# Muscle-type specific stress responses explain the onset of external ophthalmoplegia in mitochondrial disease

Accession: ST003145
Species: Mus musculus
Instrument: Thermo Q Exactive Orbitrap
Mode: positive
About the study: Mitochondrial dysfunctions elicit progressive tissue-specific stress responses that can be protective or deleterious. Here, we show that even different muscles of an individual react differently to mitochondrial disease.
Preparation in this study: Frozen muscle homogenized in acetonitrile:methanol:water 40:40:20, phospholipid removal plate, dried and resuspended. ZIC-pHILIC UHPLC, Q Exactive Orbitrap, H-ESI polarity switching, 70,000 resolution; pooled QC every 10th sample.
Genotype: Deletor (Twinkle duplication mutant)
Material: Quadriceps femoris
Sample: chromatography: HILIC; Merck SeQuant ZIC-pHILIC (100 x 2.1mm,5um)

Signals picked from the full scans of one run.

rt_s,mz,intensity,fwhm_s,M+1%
565,109.076,2.0e6,6,-
565,280.083,1.5e6,14,-
565,240.830,7.1e5,16,-
565,240.733,6.5e5,15,-
565,125.071,4.6e5,12,-
566,797.285,2.3e6,8,42
566,126.103,1.6e6,17,-
566,734.157,1.2e6,8,56
566,696.203,9.2e5,6,104
566,286.116,8.5e5,13,-
566,57.689,6.9e5,7,-
566,150.103,5.2e5,16,-
566,97.076,4.7e5,13,-
568,95.060,2.8e6,9,-
568,60.281,2.5e6,10,-
568,124.087,2.2e6,13,-
568,759.329,2.0e6,7,59
568,576.142,1.3e6,10,59
568,646.098,1.1e6,7,-
568,81.045,9.6e5,19,-
568,721.374,9.2e5,7,-
568,598.120,8.8e5,8,-
568,61.906,7.0e5,8,-
568,68.049,6.0e5,19,-
569,171.096,2.4e6,17,-
569,153.066,2.4e6,15,-
569,677.224,1.3e6,9,-
569,715.179,1.0e6,6,97
569,320.043,9.7e5,16,-
569,91.687,4.1e5,12,-
570,241.106,2.3e6,9,-
570,122.071,7.2e5,16,-
571,314.148,9.2e5,8,-
571,66.123,5.4e5,5,-
572,554.910,1.1e6,9,-
572,456.951,1.0e6,19,-
572,513.041,7.8e5,7,-
573,418.001,8.2e5,19,-
573,169.117,4.2e5,7,-
575,474.056,2.5e6,7,18
